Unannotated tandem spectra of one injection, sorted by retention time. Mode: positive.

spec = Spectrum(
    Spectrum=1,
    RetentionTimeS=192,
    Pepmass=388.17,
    data={226.0809: 254, 256.0835: 175, 270.1289: 164, 274.0900: 183, 288.2036: 200, 328.0765: 194, 342.1338: 175, 344.1091: 230, 370.1696: 1000, 371.1854: 333}
)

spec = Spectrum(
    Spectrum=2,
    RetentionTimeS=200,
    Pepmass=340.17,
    data={148.9352: 476, 149.9157: 474, 176.9011: 459, 177.9453: 960, 265.9811: 463, 294.1058: 172, 296.1091: 159, 312.0236: 211, 321.3345: 209, 322.1112: 1000}
)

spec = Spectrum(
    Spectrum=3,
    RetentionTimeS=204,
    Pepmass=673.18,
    data={509.2070: 270, 510.1501: 650, 511.1353: 316, 541.1162: 323, 612.1326: 292, 628.2811: 328, 635.3348: 407, 636.2799: 540, 654.1777: 867, 655.1501: 1000}
)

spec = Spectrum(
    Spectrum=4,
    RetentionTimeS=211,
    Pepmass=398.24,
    data={285.1954: 133, 313.2068: 127, 315.1786: 542, 352.1749: 167, 362.1281: 123, 370.2092: 92, 380.1647: 1000, 381.1484: 167, 382.1536: 424, 383.1799: 617}
)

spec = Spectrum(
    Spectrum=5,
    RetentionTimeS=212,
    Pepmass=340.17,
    data={148.9348: 447, 150.0016: 450, 176.8955: 489, 177.9446: 960, 265.9807: 407, 279.9962: 191, 296.0998: 183, 311.9935: 177, 321.2943: 211, 322.1123: 1000}
)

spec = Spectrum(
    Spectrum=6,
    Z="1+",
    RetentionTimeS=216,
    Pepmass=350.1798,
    data={272.8722: 143, 274.9444: 246, 278.1396: 159, 279.0288: 181, 290.8652: 303, 305.1013: 176, 307.0772: 223, 323.1339: 151, 332.1284: 413, 333.0820: 1000}
)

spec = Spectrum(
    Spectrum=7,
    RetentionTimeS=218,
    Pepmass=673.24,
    data={510.1238: 656, 511.2257: 273, 541.0959: 266, 611.9871: 325, 628.3417: 286, 629.2496: 293, 635.3073: 397, 636.2732: 552, 654.2266: 1000, 655.1974: 966}
)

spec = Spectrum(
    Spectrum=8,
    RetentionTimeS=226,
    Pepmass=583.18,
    data={495.1999: 248, 507.2722: 117, 522.0524: 97, 525.2755: 254, 537.2572: 90, 538.2498: 170, 539.2393: 184, 547.1862: 1000, 564.2228: 467, 565.2297: 490}
)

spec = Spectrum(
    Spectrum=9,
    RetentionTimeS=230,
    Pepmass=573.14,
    data={441.1306: 165, 511.4277: 152, 512.2343: 141, 513.0582: 143, 528.2222: 272, 529.2058: 260, 537.2462: 140, 554.1986: 1000, 555.1896: 922, 556.2760: 215}
)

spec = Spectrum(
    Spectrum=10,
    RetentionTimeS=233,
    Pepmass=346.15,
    data={151.9367: 316, 175.1533: 146, 209.9832: 433, 286.0211: 141, 287.1033: 141, 300.0449: 169, 301.1545: 176, 327.1417: 501, 328.1462: 1000, 329.1789: 169}
)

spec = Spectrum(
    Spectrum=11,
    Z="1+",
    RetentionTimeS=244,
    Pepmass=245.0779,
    data={129.1008: 180, 157.1470: 104, 184.8591: 104, 186.8760: 114, 210.1445: 111, 217.0785: 230, 218.0877: 350, 227.1856: 511, 228.0682: 1000, 229.1480: 292}
)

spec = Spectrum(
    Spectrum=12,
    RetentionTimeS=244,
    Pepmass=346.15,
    data={151.9830: 331, 156.9958: 137, 209.9625: 390, 286.0375: 140, 287.0989: 163, 300.0931: 173, 302.0388: 138, 327.1570: 553, 328.1396: 1000, 329.1292: 165}
)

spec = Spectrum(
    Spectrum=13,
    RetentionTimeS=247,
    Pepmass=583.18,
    data={450.9429: 149, 463.1087: 99, 495.1891: 242, 507.3083: 106, 525.3031: 215, 538.2766: 208, 539.2255: 270, 547.2435: 1000, 564.2094: 488, 565.2188: 591}
)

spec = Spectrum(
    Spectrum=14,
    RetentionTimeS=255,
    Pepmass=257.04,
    data={87.9098: 323, 184.0202: 251, 196.1671: 175, 197.0474: 469, 211.0542: 197, 213.1376: 150, 215.0378: 127, 238.0158: 298, 239.0753: 1000, 240.1360: 512}
)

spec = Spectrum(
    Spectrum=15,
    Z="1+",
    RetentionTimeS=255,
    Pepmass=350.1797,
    data={230.0338: 180, 274.9317: 314, 278.1557: 164, 288.0833: 206, 291.0012: 246, 305.0810: 254, 306.1218: 162, 307.0784: 242, 332.1065: 584, 333.0891: 1000}
)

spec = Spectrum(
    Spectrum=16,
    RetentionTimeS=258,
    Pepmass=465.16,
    data={303.1003: 342, 349.1342: 277, 376.2671: 297, 393.1584: 414, 405.0157: 323, 419.1512: 372, 420.1269: 235, 421.1748: 689, 446.1463: 675, 447.1686: 1000}
)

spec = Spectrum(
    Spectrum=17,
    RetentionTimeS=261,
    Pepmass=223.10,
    data={119.9560: 83, 166.0272: 213, 166.9829: 55, 177.0533: 1000, 180.9376: 79, 193.0972: 73, 195.1194: 72, 204.9253: 393, 207.0611: 150, 213.9794: 59}
)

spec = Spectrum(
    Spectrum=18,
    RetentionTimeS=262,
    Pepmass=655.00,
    data={474.0263: 72, 510.1463: 110, 523.1603: 66, 527.1677: 119, 594.0195: 93, 595.2229: 120, 610.2299: 153, 611.2670: 147, 636.2911: 1000, 637.3345: 445}
)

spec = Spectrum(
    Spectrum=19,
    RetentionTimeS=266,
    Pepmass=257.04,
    data={88.0231: 274, 140.0048: 143, 184.1465: 155, 196.1311: 134, 197.0444: 450, 211.0850: 178, 214.2149: 112, 238.0217: 242, 239.0344: 1000, 240.1712: 572}
)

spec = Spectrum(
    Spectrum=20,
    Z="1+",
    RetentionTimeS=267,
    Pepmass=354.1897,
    data={266.9744: 1000, 268.9721: 36, 284.8950: 253, 286.9444: 47, 295.0610: 36, 309.0716: 142, 311.1041: 34, 336.3348: 92, 337.0780: 262, 338.9904: 45}
)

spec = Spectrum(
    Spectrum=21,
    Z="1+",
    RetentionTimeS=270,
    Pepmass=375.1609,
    data={209.0706: 237, 210.0509: 37, 219.1454: 28, 275.2208: 63, 292.3591: 163, 293.1810: 901, 302.1347: 1000, 357.4420: 28, 358.1454: 361}
)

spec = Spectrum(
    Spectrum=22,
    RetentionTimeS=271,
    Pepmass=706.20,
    data={425.2095: 174, 451.2852: 221, 507.2604: 192, 547.2410: 234, 599.2462: 135, 661.2966: 515, 662.2880: 256, 687.3088: 883, 688.3479: 1000, 689.2770: 143}
)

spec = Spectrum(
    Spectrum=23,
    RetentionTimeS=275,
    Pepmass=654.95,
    data={474.0587: 120, 510.1486: 139, 523.1306: 94, 527.1516: 151, 594.0945: 122, 595.2504: 153, 610.2698: 152, 611.3605: 165, 636.2946: 1000, 637.2839: 428}
)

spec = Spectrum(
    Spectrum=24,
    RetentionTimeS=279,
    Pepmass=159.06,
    data={56.9205: 422, 102.9474: 223, 116.8705: 1000}
)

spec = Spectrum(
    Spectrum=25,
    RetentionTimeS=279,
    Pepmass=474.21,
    data={263.1326: 502, 343.0815: 200, 360.1569: 366, 362.2683: 230, 428.1135: 184, 429.1694: 236, 431.2328: 283, 455.1701: 754, 456.1079: 1000, 457.1068: 564}
)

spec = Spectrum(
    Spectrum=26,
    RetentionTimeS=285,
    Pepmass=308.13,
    data={195.0915: 249, 232.9040: 255, 233.9718: 1000, 247.1175: 116, 250.8218: 95, 251.8417: 185, 262.0785: 93, 264.0573: 48, 280.0694: 61, 290.1063: 287}
)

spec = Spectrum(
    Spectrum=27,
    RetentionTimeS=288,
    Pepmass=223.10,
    data={119.9999: 84, 164.9663: 42, 166.0607: 152, 175.1630: 40, 177.0062: 1000, 180.9063: 112, 195.0108: 45, 198.8365: 41, 204.9259: 302, 206.9365: 51}
)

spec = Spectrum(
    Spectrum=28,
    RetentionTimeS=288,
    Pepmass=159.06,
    data={90.9133: 46, 116.9028: 1000}
)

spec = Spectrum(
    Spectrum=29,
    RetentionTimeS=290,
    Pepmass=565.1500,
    data={338.8477: 58, 347.1445: 45, 376.2641: 109, 419.1967: 51, 463.1942: 82, 504.0847: 47, 520.2155: 58, 521.2469: 145, 546.2198: 146, 547.2543: 1000}
)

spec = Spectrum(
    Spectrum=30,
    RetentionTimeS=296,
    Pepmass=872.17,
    data={690.9629: 236, 706.1376: 221, 739.9670: 292, 772.2819: 167, 825.0756: 158, 827.3529: 470, 828.4631: 348, 835.3038: 171, 853.3396: 1000, 854.3496: 803}
)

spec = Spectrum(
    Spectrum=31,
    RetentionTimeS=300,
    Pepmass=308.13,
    data={195.0714: 248, 232.8965: 338, 233.9707: 1000, 247.0356: 126, 251.0963: 127, 251.9225: 136, 262.0944: 69, 280.1751: 72, 289.3161: 74, 290.1100: 307}
)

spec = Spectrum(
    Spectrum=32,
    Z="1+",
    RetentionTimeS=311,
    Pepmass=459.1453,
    data={329.1126: 166, 348.0992: 152, 400.1197: 182, 401.0417: 321, 414.1466: 566, 415.1224: 237, 416.1615: 168, 417.1549: 212, 442.1427: 827, 443.1400: 1000}
)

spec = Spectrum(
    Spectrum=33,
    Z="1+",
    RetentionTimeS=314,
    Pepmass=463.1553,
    data={247.0135: 346, 303.1503: 336, 349.1248: 227, 376.2286: 535, 393.1692: 338, 405.0912: 260, 419.1594: 370, 421.1556: 621, 446.1464: 638, 447.1541: 1000}
)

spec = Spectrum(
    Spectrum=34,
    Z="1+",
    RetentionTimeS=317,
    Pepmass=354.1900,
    data={242.0450: 39, 266.9591: 1000, 281.0231: 35, 284.8563: 283, 295.0547: 43, 309.0414: 131, 311.0723: 38, 336.3169: 104, 337.1716: 268, 338.9996: 52}
)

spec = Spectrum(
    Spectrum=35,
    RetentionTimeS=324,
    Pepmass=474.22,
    data={263.0796: 448, 360.1414: 382, 361.1421: 228, 362.1631: 250, 414.0514: 252, 429.1978: 245, 431.2307: 277, 455.1410: 862, 456.1554: 1000, 457.1528: 477}
)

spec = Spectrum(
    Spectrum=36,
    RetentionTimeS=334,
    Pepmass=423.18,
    data={206.9612: 65, 261.1250: 71, 362.9116: 584, 365.0624: 1000, 377.1325: 83, 379.1312: 62, 386.3039: 55, 404.1837: 288, 405.1400: 556, 406.1908: 66}
)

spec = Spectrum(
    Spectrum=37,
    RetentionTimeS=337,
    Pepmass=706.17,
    data={451.0296: 182, 507.3303: 229, 547.2866: 222, 591.3292: 201, 645.7487: 228, 661.3308: 416, 662.3278: 265, 670.2639: 209, 687.2249: 778, 688.4521: 1000}
)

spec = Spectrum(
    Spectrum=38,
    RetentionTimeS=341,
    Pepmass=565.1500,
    data={338.7259: 62, 347.1672: 49, 376.2280: 124, 399.0343: 46, 463.2579: 53, 505.0988: 51, 520.2746: 52, 521.2350: 111, 546.1574: 160, 547.2373: 1000}
)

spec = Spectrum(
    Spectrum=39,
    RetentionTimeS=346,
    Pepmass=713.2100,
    data={514.2343: 116, 540.2451: 154, 653.2062: 132, 668.3405: 187, 669.2574: 360, 677.2725: 199, 680.4550: 387, 681.4072: 105, 694.2936: 577, 695.2701: 1000}
)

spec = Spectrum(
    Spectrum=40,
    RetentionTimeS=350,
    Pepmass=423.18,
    data={207.0652: 57, 362.9159: 552, 365.0615: 1000, 377.1467: 79, 379.1516: 54, 386.3316: 48, 387.1253: 54, 404.2695: 246, 405.1667: 404, 406.1718: 61}
)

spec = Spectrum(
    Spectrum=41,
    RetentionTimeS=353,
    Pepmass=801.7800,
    data={621.0310: 170, 669.1701: 168, 681.2682: 164, 689.1896: 151, 741.1418: 224, 757.2893: 363, 758.3134: 232, 766.3171: 242, 783.1903: 1000, 784.2417: 513}
)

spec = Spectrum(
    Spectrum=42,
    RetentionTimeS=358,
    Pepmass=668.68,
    data={527.0839: 250, 551.2144: 244, 608.1953: 214, 623.3021: 274, 624.2166: 270, 635.3455: 975, 636.3697: 335, 649.3406: 787, 650.2213: 1000, 651.2581: 922}
)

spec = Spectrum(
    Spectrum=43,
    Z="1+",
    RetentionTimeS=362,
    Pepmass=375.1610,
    data={209.0513: 240, 210.1167: 45, 219.0458: 26, 275.1446: 67, 293.1742: 925, 302.1370: 1000, 358.1866: 355}
)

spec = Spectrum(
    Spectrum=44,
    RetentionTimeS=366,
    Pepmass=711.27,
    data={341.0838: 247, 367.1206: 336, 513.1743: 397, 539.2357: 555, 552.3055: 146, 666.2813: 152, 667.2941: 406, 679.4050: 1000, 692.4170: 463, 693.2982: 926}
)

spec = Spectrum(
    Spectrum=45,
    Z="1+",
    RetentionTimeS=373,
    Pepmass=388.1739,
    data={245.1095: 169, 258.1241: 77, 314.9626: 91, 329.0186: 197, 331.1128: 120, 342.9405: 547, 345.1232: 161, 353.1242: 109, 371.0272: 1000, 372.1566: 155}
)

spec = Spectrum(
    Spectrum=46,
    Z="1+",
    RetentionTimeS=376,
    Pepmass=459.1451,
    data={273.0815: 151, 348.1271: 167, 400.2536: 169, 401.0794: 287, 414.1581: 500, 415.1066: 264, 416.2124: 214, 417.2030: 246, 442.1681: 769, 443.1139: 1000}
)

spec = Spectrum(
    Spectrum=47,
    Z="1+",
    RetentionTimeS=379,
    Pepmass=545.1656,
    data={375.2017: 160, 406.3193: 266, 457.2143: 326, 501.2505: 250, 503.3117: 164, 507.2883: 811, 508.3073: 163, 509.2324: 176, 527.2226: 721, 528.2927: 1000}
)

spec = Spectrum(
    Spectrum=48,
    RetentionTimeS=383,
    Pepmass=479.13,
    data={263.0801: 178, 305.0811: 423, 365.1689: 188, 393.1825: 365, 418.2014: 189, 419.1938: 866, 434.1937: 240, 435.1768: 796, 460.1729: 921, 461.1666: 1000}
)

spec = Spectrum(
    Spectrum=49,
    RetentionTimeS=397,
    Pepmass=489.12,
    data={229.1002: 191, 331.1594: 311, 375.1518: 382, 401.2090: 202, 429.1118: 290, 444.2342: 241, 445.2162: 366, 446.2603: 188, 470.3070: 1000, 471.1869: 776}
)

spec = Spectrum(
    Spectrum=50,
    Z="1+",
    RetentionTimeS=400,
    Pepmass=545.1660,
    data={375.2276: 215, 398.2105: 199, 406.2579: 223, 457.1768: 294, 472.3093: 193, 501.1961: 217, 507.2672: 665, 508.2556: 193, 527.2513: 699, 528.2751: 1000}
)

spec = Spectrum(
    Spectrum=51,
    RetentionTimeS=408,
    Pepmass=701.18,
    data={569.3025: 134, 585.1465: 123, 611.2854: 112, 613.4237: 110, 640.2273: 128, 640.9880: 163, 656.2273: 299, 657.2764: 542, 682.3428: 835, 683.3375: 1000}
)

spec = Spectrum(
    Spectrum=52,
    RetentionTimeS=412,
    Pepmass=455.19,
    data={308.1053: 81, 331.1123: 92, 367.1341: 262, 387.0499: 168, 395.0661: 67, 409.0927: 88, 411.1532: 60, 419.1833: 1000, 436.1829: 288, 437.1466: 333}
)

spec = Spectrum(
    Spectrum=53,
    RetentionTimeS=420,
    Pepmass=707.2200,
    data={507.2336: 399, 576.1375: 143, 591.2861: 258, 662.3641: 242, 663.2989: 473, 671.2039: 172, 675.3483: 402, 688.3678: 713, 689.2042: 1000, 690.1290: 225}
)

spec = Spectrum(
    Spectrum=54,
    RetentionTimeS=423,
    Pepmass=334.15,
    data={221.0268: 163, 250.1085: 207, 277.0819: 230, 278.0301: 325, 288.0837: 215, 290.0679: 166, 306.1565: 124, 315.1561: 230, 316.1035: 1000, 317.0906: 221}
)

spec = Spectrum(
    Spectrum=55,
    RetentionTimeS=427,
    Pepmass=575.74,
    data={232.9833: 192, 375.2563: 305, 455.0387: 503, 503.2852: 238, 515.1094: 682, 529.1321: 166, 531.2688: 287, 533.2695: 204, 557.1799: 1000, 558.1943: 299}
)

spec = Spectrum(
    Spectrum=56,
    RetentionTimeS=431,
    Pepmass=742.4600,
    data={576.8336: 41, 611.2243: 37, 622.3000: 39, 655.3633: 33, 681.8560: 67, 697.3409: 62, 698.2632: 100, 723.4152: 1000, 724.3926: 692, 725.2816: 128}
)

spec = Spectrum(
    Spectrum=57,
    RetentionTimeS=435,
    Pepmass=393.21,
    data={265.1031: 39, 281.1996: 130, 294.1769: 42, 331.1928: 42, 333.1454: 110, 347.1075: 63, 349.2590: 288, 357.2444: 42, 375.0895: 1000, 376.2715: 75}
)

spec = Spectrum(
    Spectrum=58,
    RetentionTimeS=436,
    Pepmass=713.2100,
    data={514.1194: 113, 540.2280: 186, 668.3215: 107, 669.2483: 266, 676.3936: 114, 677.3976: 206, 680.3640: 425, 681.3976: 115, 694.3135: 559, 695.2742: 1000}
)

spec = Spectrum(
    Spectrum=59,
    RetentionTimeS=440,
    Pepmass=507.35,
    data={349.2804: 197, 376.2328: 456, 377.2426: 225, 393.2186: 237, 419.3058: 206, 447.0722: 256, 461.0912: 215, 463.2185: 501, 489.1656: 1000, 490.1995: 176}
)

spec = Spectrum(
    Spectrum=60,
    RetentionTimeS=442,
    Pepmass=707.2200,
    data={507.2600: 304, 576.2002: 103, 591.2384: 165, 647.1962: 96, 662.3438: 140, 663.3226: 268, 675.3684: 275, 688.2462: 281, 689.1080: 1000, 690.3400: 105}
)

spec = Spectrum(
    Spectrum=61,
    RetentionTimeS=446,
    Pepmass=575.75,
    data={233.1053: 271, 375.3211: 256, 455.0133: 566, 503.1911: 293, 514.9780: 736, 529.1460: 250, 531.2552: 303, 533.3442: 213, 557.1581: 1000, 558.2319: 445}
)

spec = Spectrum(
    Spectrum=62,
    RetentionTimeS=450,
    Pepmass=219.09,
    data={158.9783: 1000, 160.9399: 273, 163.0340: 88, 172.9615: 560, 175.0623: 115, 176.0244: 85, 177.0052: 108, 190.9014: 172, 192.1221: 124, 201.0764: 787}
)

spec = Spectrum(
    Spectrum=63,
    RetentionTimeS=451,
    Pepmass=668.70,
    data={488.0354: 257, 527.1303: 307, 549.0239: 285, 551.1583: 266, 624.2472: 285, 635.3243: 752, 636.3092: 328, 649.3514: 443, 650.1896: 1000, 651.3054: 825}
)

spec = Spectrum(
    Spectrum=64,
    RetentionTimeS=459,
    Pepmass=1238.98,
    data={652.5466: 227, 792.2806: 118, 887.3214: 121, 927.3685: 293, 978.0635: 97, 1074.4409: 172, 1105.5925: 152, 1193.0361: 163, 1220.3086: 1000, 1221.5010: 98}
)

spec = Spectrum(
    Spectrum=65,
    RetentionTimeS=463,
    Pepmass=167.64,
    data={120.0135: 163, 120.9260: 1000, 123.0592: 57, 139.0109: 59, 148.9586: 83, 150.0002: 65}
)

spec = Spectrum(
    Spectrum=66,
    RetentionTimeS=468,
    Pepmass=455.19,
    data={308.1387: 105, 331.1089: 118, 367.1268: 289, 387.1598: 364, 395.0614: 136, 409.0871: 129, 419.1830: 1000, 420.2456: 99, 436.1669: 339, 437.1359: 487}
)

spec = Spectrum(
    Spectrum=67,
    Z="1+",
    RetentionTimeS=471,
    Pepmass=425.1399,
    data={158.0647: 229, 215.1081: 279, 273.0518: 227, 291.0270: 790, 312.1469: 237, 365.1432: 498, 366.0817: 508, 380.0709: 336, 407.1440: 1000, 408.1202: 895}
)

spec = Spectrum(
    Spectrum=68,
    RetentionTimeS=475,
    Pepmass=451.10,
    data={365.0044: 676, 366.1073: 209, 390.9707: 504, 393.1873: 379, 395.2260: 242, 407.1659: 328, 414.2195: 225, 415.1829: 272, 432.1575: 642, 433.1539: 1000}
)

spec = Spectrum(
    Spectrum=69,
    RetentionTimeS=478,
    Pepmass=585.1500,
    data={524.2662: 222, 525.0590: 362, 527.1593: 1000, 540.2277: 253, 541.2749: 154, 547.2485: 353, 548.2682: 487, 549.2687: 195, 566.1777: 669, 567.1963: 944}
)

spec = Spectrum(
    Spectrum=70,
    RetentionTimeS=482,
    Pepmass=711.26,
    data={341.1398: 362, 367.1755: 388, 513.1827: 485, 539.1442: 700, 565.3776: 242, 666.4060: 207, 667.3110: 400, 679.3474: 1000, 692.4692: 707, 693.3274: 878}
)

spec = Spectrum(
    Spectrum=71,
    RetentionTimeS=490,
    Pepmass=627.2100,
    data={507.1113: 201, 539.2496: 245, 566.1537: 259, 566.9988: 249, 569.3204: 267, 582.1842: 252, 583.2909: 307, 591.3162: 1000, 608.2701: 812, 609.1964: 819}
)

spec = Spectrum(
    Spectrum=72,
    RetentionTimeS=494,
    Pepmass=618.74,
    data={351.0801: 142, 419.2626: 350, 438.2469: 132, 498.1223: 192, 558.0094: 252, 572.0891: 169, 574.2950: 227, 575.3182: 186, 600.2202: 1000, 601.2393: 502}
)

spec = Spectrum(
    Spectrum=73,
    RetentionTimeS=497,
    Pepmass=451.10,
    data={330.1677: 183, 365.0607: 1000, 390.9578: 375, 393.2059: 294, 395.1903: 220, 405.0633: 189, 407.2119: 271, 415.2587: 219, 432.1413: 670, 433.1647: 896}
)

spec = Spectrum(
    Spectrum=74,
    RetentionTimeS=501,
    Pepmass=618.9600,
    data={419.2124: 295, 438.1226: 206, 487.1385: 171, 498.0739: 214, 558.0269: 303, 574.1699: 243, 575.3254: 272, 582.1806: 180, 600.1638: 1000, 601.2142: 546}
)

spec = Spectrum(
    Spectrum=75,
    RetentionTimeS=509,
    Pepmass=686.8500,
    data={525.2888: 127, 555.1067: 66, 640.1058: 66, 642.3259: 159, 643.3281: 98, 650.3849: 88, 651.4535: 57, 655.4270: 64, 668.2427: 379, 669.2996: 1000}
)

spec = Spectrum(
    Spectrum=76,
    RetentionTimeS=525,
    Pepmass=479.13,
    data={305.1126: 506, 365.1200: 239, 366.0992: 221, 393.1672: 270, 418.1458: 261, 419.1005: 763, 434.1430: 228, 435.1864: 724, 460.2018: 965, 461.1870: 1000}
)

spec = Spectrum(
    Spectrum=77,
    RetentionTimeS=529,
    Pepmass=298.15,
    data={122.9897: 270, 135.9442: 1000, 224.0344: 270, 238.0816: 337, 252.0530: 185, 256.0358: 191, 279.1451: 253, 280.0671: 843, 281.0900: 194, 288.8302: 133}
)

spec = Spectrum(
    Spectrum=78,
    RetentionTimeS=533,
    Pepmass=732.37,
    data={389.9794: 206, 569.3029: 119, 591.3824: 103, 645.2372: 87, 687.4781: 191, 688.3606: 132, 696.3903: 90, 713.4669: 961, 714.3606: 1000, 715.4194: 141}
)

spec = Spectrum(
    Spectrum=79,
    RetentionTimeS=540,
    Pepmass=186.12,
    data={102.0397: 167, 113.0677: 152, 118.9165: 151, 123.8637: 167, 130.1146: 166, 137.0929: 238, 154.1093: 259, 158.0009: 420, 167.9711: 729, 169.0241: 1000}
)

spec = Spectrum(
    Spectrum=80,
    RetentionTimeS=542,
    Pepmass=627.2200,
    data={446.0595: 289, 539.2453: 313, 566.0581: 289, 567.0381: 305, 569.2963: 299, 583.2928: 404, 591.3160: 900, 592.2714: 272, 608.1875: 1000, 609.2125: 832}
)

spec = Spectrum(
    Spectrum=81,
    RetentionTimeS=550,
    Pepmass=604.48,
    data={419.2418: 252, 424.0186: 236, 484.0671: 218, 544.1083: 299, 559.4006: 243, 560.2603: 260, 561.3363: 307, 585.3015: 698, 586.2212: 1000, 587.2685: 504}
)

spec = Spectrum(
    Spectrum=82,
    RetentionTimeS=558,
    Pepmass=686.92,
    data={431.0286: 77, 471.1056: 71, 525.3249: 122, 555.3652: 102, 642.2988: 159, 643.3267: 91, 649.5938: 67, 650.3928: 109, 668.2717: 456, 669.2929: 1000}
)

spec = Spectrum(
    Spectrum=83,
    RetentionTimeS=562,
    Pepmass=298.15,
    data={123.0036: 297, 135.9421: 1000, 224.0547: 319, 238.0704: 303, 252.0758: 192, 256.0328: 149, 267.8716: 157, 279.2090: 298, 280.0885: 781, 281.0688: 198}
)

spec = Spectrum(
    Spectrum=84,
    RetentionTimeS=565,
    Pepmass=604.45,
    data={419.2292: 254, 424.0866: 312, 484.2250: 195, 544.0626: 348, 559.3051: 325, 560.2749: 251, 561.3539: 243, 585.3090: 652, 586.2225: 1000, 587.1953: 494}
)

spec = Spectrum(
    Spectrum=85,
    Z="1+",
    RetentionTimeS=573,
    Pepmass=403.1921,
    data={240.0585: 181, 289.0196: 179, 331.0945: 141, 345.0180: 778, 347.0189: 184, 359.0626: 231, 361.1364: 187, 375.1575: 163, 386.3495: 202, 387.1151: 1000}
)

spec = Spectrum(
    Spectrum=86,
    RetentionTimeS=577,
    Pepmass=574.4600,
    data={347.9428: 334, 375.2214: 257, 454.0694: 203, 455.1901: 162, 514.0847: 334, 530.2563: 260, 533.3226: 187, 555.4840: 496, 556.2762: 1000, 557.2117: 272}
)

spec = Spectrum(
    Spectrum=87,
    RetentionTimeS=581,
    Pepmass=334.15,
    data={221.0455: 198, 250.1110: 228, 274.0924: 149, 277.0710: 231, 278.0520: 298, 288.0831: 229, 290.0615: 196, 315.2596: 306, 316.1036: 1000, 317.1237: 230}
)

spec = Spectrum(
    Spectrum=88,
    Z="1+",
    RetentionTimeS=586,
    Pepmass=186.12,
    data={70.8782: 124, 84.9819: 147, 113.0668: 174, 122.0987: 171, 124.0336: 323, 130.1054: 266, 154.0220: 398, 158.0540: 335, 168.0810: 653, 169.0787: 1000}
)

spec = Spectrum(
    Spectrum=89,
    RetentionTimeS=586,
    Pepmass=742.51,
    data={611.1653: 86, 678.3137: 63, 680.4502: 53, 681.4169: 64, 698.2604: 131, 699.3359: 68, 712.1050: 60, 723.3796: 778, 724.3325: 1000, 725.2567: 233}
)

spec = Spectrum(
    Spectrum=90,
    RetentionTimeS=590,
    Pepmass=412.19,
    data={292.0840: 776, 321.9131: 267, 352.0482: 697, 366.1098: 292, 368.0890: 180, 375.1623: 433, 376.1753: 429, 393.3488: 510, 394.1646: 1000, 395.1010: 261}
)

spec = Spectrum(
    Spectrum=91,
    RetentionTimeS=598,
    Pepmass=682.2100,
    data={508.5351: 114, 509.3872: 148, 525.1593: 122, 550.4440: 123, 551.2921: 244, 609.0886: 120, 637.2842: 314, 638.2791: 149, 663.3597: 1000, 664.2936: 531}
)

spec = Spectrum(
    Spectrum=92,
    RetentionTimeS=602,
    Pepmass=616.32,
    data={273.0152: 794, 413.0735: 244, 484.1538: 180, 543.2456: 200, 555.2880: 159, 556.0903: 207, 571.2516: 327, 597.2456: 849, 598.1778: 1000, 599.2787: 173}
)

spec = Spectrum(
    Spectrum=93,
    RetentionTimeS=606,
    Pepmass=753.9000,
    data={527.0944: 248, 573.1781: 394, 595.4924: 178, 622.1292: 161, 633.1342: 260, 679.5020: 189, 692.9559: 518, 709.2726: 319, 735.2625: 1000, 736.2887: 527}
)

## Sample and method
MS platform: LTQ FT
This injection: run type: medium control
Dataset: Peanut Pathogen Interactions
